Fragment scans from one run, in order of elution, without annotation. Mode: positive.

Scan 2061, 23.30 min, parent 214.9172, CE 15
peak_list <- data.frame(mass_to_charge = c(127.055, 130.930, 132.903, 134.912, 136.905, 140.961, 145.029, 147.096, 159.931, 173.079, 179.917, 200.927),
  y = c(92.5, 95.0, 35.0, 37.5, 72.5, 60.0, 37.5, 79.9, 62.5, 87.5, 37.5, 100.0))

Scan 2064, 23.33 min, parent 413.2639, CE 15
peak_list <- data.frame(mass_to_charge = c(144.933, 176.888, 188.860, 193.868, 204.833, 206.874, 208.042, 239.872, 248.822, 249.836, 264.795, 264.807, 265.807, 279.832, 287.791, 295.817, 301.144, 308.841, 310.788, 319.840, 327.810, 352.766, 353.758, 353.813, 357.360, 365.763, 395.776, 413.262),
  y = c(53.9, 41.5, 53.0, 47.7, 100.0, 41.5, 56.0, 97.4, 41.4, 47.7, 89.1, 83.9, 39.4, 45.6, 74.6, 45.6, 49.7, 41.5, 82.9, 87.1, 41.5, 85.0, 41.5, 45.6, 51.8, 47.7, 49.7, 47.7))

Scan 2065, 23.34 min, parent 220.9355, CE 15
peak_list <- data.frame(mass_to_charge = c(102.952, 115.058, 117.903, 132.903, 132.926, 133.905, 133.913, 134.902, 135.153, 135.924, 136.933, 139.964, 146.912, 148.908, 150.912, 151.925, 153.914, 161.918, 165.065, 165.920, 169.938, 173.084, 178.914, 179.086, 183.895, 192.873),
  y = c(100.0, 32.7, 29.6, 48.1, 36.3, 31.5, 38.4, 27.8, 48.1, 37.0, 33.3, 38.9, 38.9, 29.6, 25.9, 31.5, 51.9, 27.8, 27.8, 34.7, 29.6, 40.7, 29.6, 44.4, 29.6, 42.3))

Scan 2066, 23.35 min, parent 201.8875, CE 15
peak_list <- data.frame(mass_to_charge = c(132.903, 144.867, 146.919, 149.908, 150.913, 156.894, 157.889, 160.047, 162.068, 167.917),
  y = c(58.1, 100.0, 48.3, 62.1, 62.1, 65.5, 65.5, 85.7, 55.2, 72.4))

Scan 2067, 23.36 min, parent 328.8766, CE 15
peak_list <- data.frame(mass_to_charge = c(121.133, 127.890, 132.901, 135.908, 138.966, 171.861, 180.895, 187.829, 196.907, 208.873, 209.934, 212.887, 217.842, 217.848, 225.856, 232.832, 245.832, 249.827, 250.185, 258.848, 261.834, 268.879, 270.842, 286.881, 287.851, 288.852, 289.851, 310.855),
  y = c(13.7, 13.7, 40.5, 13.7, 21.7, 14.5, 23.1, 26.8, 39.8, 17.3, 25.3, 17.3, 18.7, 17.3, 20.2, 27.5, 14.5, 100.0, 20.2, 24.6, 17.3, 16.6, 31.4, 15.9, 25.3, 23.9, 19.5, 14.5))

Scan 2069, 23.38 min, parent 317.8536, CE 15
peak_list <- data.frame(mass_to_charge = c(138.895, 146.937, 149.857, 150.917, 155.861, 162.881, 172.859, 188.866, 191.824, 200.901, 202.895, 205.133, 209.874, 212.247, 217.827, 223.147, 230.880, 232.826, 233.838, 238.839, 242.846, 249.874, 254.880, 258.871, 272.875, 273.854, 284.839, 311.074),
  y = c(100.0, 97.9, 51.1, 48.9, 59.6, 78.7, 59.6, 70.2, 55.3, 57.5, 42.6, 68.1, 85.1, 48.9, 51.1, 57.5, 63.8, 42.2, 66.0, 55.3, 48.9, 42.6, 89.2, 51.1, 53.2, 42.6, 46.8, 87.3))

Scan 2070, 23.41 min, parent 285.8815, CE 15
peak_list <- data.frame(mass_to_charge = c(116.936, 141.070, 150.913, 172.889, 177.874, 186.879, 190.876, 192.868, 192.872, 194.876, 196.879, 198.932, 202.873, 208.891, 209.869, 209.874, 210.871, 210.882, 210.888, 212.258, 226.899, 227.886, 228.878, 234.872, 245.883, 250.885, 250.896, 251.900),
  y = c(9.2, 5.6, 11.3, 5.2, 4.8, 4.3, 4.5, 7.3, 12.2, 4.4, 3.9, 10.2, 4.6, 5.1, 25.5, 100.0, 6.4, 8.7, 5.0, 4.8, 4.1, 23.4, 5.2, 5.4, 6.9, 4.1, 11.6, 4.6))

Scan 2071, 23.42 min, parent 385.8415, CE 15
peak_list <- data.frame(mass_to_charge = c(145.068, 171.858, 190.945, 193.843, 224.100, 228.857, 228.934, 244.822, 250.830, 254.850, 256.852, 266.840, 267.743, 282.862, 283.791, 285.783, 293.829, 297.873, 298.800, 309.797, 311.841, 314.816, 316.803, 327.747, 343.837, 349.195, 355.950, 369.836),
  y = c(37.5, 46.9, 60.9, 29.7, 70.3, 29.7, 53.1, 31.2, 34.4, 37.5, 64.1, 29.7, 29.7, 87.5, 29.7, 37.5, 32.8, 40.6, 31.2, 42.2, 100.0, 37.5, 45.3, 31.2, 46.9, 45.3, 34.4, 31.2))

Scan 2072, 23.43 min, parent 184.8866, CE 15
peak_list <- data.frame(mass_to_charge = c(104.957, 118.848, 120.942, 122.958, 128.061, 132.903, 132.908, 158.072),
  y = c(82.2, 56.1, 78.5, 71.0, 63.5, 93.4, 100.0, 97.2))

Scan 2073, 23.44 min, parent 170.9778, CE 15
peak_list <- data.frame(mass_to_charge = c(118.924, 122.950, 130.970, 144.083, 157.981),
  y = c(86.5, 100.0, 40.6, 43.2, 97.3))

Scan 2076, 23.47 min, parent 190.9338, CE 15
peak_list <- data.frame(mass_to_charge = c(107.051, 116.932, 130.924, 131.955, 132.898, 132.904, 134.896, 135.044, 135.048, 145.899, 146.111, 150.918, 152.909, 157.964, 168.927, 170.134, 181.891),
  y = c(100.0, 18.5, 13.6, 14.6, 24.0, 49.5, 36.9, 33.2, 7.4, 17.5, 18.5, 54.0, 14.6, 22.3, 58.3, 14.6, 25.2))

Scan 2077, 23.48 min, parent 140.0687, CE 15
peak_list <- data.frame(mass_to_charge = c(100.959),
  y = c(100.0))

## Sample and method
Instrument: Waters SYNAPT G2-S
